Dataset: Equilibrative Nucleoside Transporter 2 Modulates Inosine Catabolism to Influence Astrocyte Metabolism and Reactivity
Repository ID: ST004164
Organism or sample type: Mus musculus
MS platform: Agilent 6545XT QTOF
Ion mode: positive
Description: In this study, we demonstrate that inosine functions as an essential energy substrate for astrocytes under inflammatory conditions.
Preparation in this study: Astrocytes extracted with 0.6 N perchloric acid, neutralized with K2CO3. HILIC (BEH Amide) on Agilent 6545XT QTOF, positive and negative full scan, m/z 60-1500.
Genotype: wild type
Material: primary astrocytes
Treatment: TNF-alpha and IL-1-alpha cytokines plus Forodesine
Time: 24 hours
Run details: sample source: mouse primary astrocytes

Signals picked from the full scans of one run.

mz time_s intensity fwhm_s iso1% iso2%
436.089 162 3.1e2 5 - -
413.266 163 3.8e2 4 - -
80.050 163 3.4e2 5 - -
545.027 164 4.7e2 7 - -
195.138 164 3.8e2 14 - -
376.050 164 3.5e2 4 - -
330.058 164 3.4e2 3 - -
773.074 165 1.3e3 5 - -
163.975 165 8.2e2 9 - -
501.064 165 5.6e2 5 - -
435.985 165 4.3e2 9 - -
419.243 165 3.8e2 3 - -
147.077 165 3.2e2 3 - -
539.019 165 2.8e2 6 - -
82.914 165 2.2e2 4 - -
128.018 165 9.8e2 9 - -
420.014 165 9.4e2 10 - -
127.024 165 6.3e2 9 - -
242.132 165 3.9e2 3 - -
648.059 165 3.3e2 5 - -
626.078 165 2.3e2 2 - -
398.031 166 1.3e3 7 - -
166.059 166 5.2e2 8 - -
795.056 166 4.9e2 6 - -
237.194 166 3.8e2 11 - -
817.036 166 3.2e2 2 - -
116.071 166 3.0e2 3 - -
125.096 166 3.0e2 5 - -
214.190 166 2.6e2 2 - -
222.112 166 6.3e2 14 - -
147.043 166 4.3e2 6 - -
670.041 166 4.2e2 6 - -
414.000 166 3.5e2 7 - -
217.063 166 3.3e2 7 - -
139.094 166 3.1e2 5 - -
123.044 167 1.0e3 7 - -
119.049 167 6.9e2 8 - -
273.016 167 6.0e2 7 - -
330.194 167 3.7e2 2 - -
122.096 167 3.6e2 6 - -
393.285 167 3.4e2 34 - -
337.141 167 2.8e2 2 - -
195.122 167 2.8e2 3 - -
189.134 168 1.3e3 2 - -
103.955 168 7.2e2 18 - -
294.999 168 5.6e2 10 - -
441.995 168 5.2e2 9 - -
95.049 168 4.6e2 9 - -
222.196 168 4.5e2 2 - -
342.235 168 4.2e2 15 - -
108.080 168 3.8e2 13 - -
288.983 168 3.6e2 7 - -
153.138 168 5.9e2 5 - -
479.951 168 2.9e2 5 - -
73.084 169 8.7e2 11 - -
463.977 169 4.1e2 9 - -
113.115 169 3.6e2 7 - -
421.328 169 3.0e2 11 - -
98.060 169 7.2e2 3 - -
335.105 169 6.3e2 5 - -
113.071 169 5.5e2 2 - -
359.123 169 4.5e2 9 - -
310.966 170 3.8e2 5 - -
263.167 170 8.9e2 7 - -
201.159 170 6.2e2 2 - -
316.981 171 8.4e2 10 - -
145.050 171 7.8e2 2 - -
457.966 171 2.8e2 7 - -
165.054 176 9.5e2 5 - -
138.055 176 7.5e2 6 - -
149.117 177 6.3e2 4 - -
125.025 177 4.9e2 20 - -
245.970 177 4.3e2 5 - -
119.089 177 3.6e2 20 - -
200.094 178 1.2e3 7 - -
145.050 178 1.1e3 5 - -
182.082 178 8.8e2 6 - -
226.090 178 5.6e2 6 - -
91.054 178 3.9e2 7 - -
201.100 178 3.8e2 5 - -
144.102 178 9.7e2 5 - -
332.955 178 3.9e2 4 - -
229.993 178 2.9e2 2 - -
104.081 179 7.1e2 3 - -
241.154 179 1.0e3 23 - -
189.017 179 6.1e2 10 - -
310.965 179 5.3e2 5 - -
101.060 179 4.4e2 5 - -
55.054 179 4.2e2 5 - -
262.121 179 4.1e2 3 - -
139.050 179 3.9e2 4 - -
103.086 180 6.1e2 7 - -
241.201 180 4.0e2 4 - -
81.070 180 3.3e2 5 - -
113.060 180 3.3e2 6 - -
457.964 180 3.2e2 5 - -
138.066 180 9.6e2 4 - -
420.012 180 8.0e2 8 - -
156.113 180 5.4e2 12 - -
167.107 180 5.0e2 5 - -
294.997 180 4.8e2 8 - -
223.977 180 4.3e2 3 - -
106.086 180 4.2e2 8 - -
100.076 180 4.2e2 4 - -
441.994 180 3.8e2 4 - -
90.110 180 3.7e2 4 - -
152.070 180 3.5e2 4 - -
95.086 180 3.3e2 4 - -
277.061 181 1.2e3 4 - -
261.174 181 4.7e2 6 - -
359.123 181 4.2e2 8 - -
115.076 181 3.9e2 4 - -
95.060 181 3.9e2 7 - -
169.086 181 3.5e2 3 - -
213.207 181 3.4e2 2 - -
122.081 181 9.6e2 7 - -
196.144 181 9.3e2 22 - -
104.071 181 9.2e2 7 - -
361.189 181 6.3e2 5 - -
435.982 181 4.9e2 9 - -
136.062 181 3.3e2 5 - -
375.097 181 2.7e2 5 - -
545.026 182 4.4e2 6 - -
229.154 182 3.5e2 5 - -
795.054 182 7.1e2 5 - -
150.000 182 2.8e2 4 - -
413.997 183 1.0e3 6 - -
376.050 183 9.9e2 3 - -
751.092 183 4.9e2 2 - -
539.019 183 4.6e2 4 - -
400.024 183 4.3e2 2 - -
288.982 184 9.6e2 8 - -
648.058 184 7.8e2 4 - -
273.013 184 7.5e2 8 - -
186.087 185 6.9e2 8 - -
271.158 185 6.5e2 9 - -
670.040 185 5.7e2 5 - -
310.965 185 4.5e2 3 - -
160.108 185 2.4e2 4 - -
123.055 186 1.2e3 10 - -
260.069 186 7.0e2 8 - -
316.981 186 5.8e2 3 - -
332.955 186 3.3e2 2 - -
82.914 186 3.0e2 3 - -
248.149 186 9.1e2 9 - -
112.076 187 1.0e3 6 - -
129.102 187 5.7e2 12 - -
164.127 187 5.1e2 7 - -
113.060 187 2.7e2 2 - -
328.221 187 2.6e2 4 - -
245.971 187 4.1e2 4 - -
268.090 187 3.6e2 3 - -
148.097 187 3.0e2 5 - -
73.085 188 1.1e3 23 - -
83.998 188 5.5e2 11 - -
79.042 188 5.0e2 5 - -
143.018 188 8.9e2 13 - -
93.057 188 6.2e2 7 - -
102.091 188 6.2e2 12 - -
90.091 189 1.2e3 5 - -
100.075 189 5.3e2 13 - -
78.034 189 4.3e2 8 - -
139.050 189 4.3e2 9 - -
198.196 189 1.2e3 22 - -
304.168 189 4.4e2 8 - -
263.145 189 3.2e2 6 - -
84.996 190 5.1e2 21 - -
102.968 190 3.5e2 5 - -
229.154 190 3.5e2 11 - -
101.008 190 1.0e3 12 - -
158.996 190 8.5e2 12 - -
140.002 190 4.4e2 13 - -
247.003 190 3.7e2 9 - -
99.973 190 3.5e2 6 - -
113.115 191 9.8e2 15 - -
115.076 191 4.5e2 8 - -
142.035 191 4.3e2 12 - -
112.088 191 3.8e2 6 - -
180.978 191 3.6e2 8 - -
104.993 191 3.3e2 6 - -
75.091 191 9.3e2 15 - -
110.071 191 8.5e2 13 - -
109.076 191 7.2e2 10 - -
82.065 191 7.1e2 14 - -
90.110 191 5.3e2 13 - -
85.910 191 4.4e2 21 - -
83.060 192 1.3e3 22 - -
211.069 192 1.2e3 4 - -
103.955 192 1.1e3 13 - -
95.086 192 5.4e2 13 - -
204.132 192 5.4e2 4 - -
189.087 192 3.2e2 4 - -
144.018 192 2.6e2 4 - -
113.071 192 1.2e3 7 - -
291.130 192 9.1e2 8 - -
261.174 192 5.8e2 12 - -
147.077 192 4.6e2 7 - -
101.070 192 4.3e2 5 - -
335.106 193 1.2e3 5 - -
222.112 193 6.7e2 13 - -
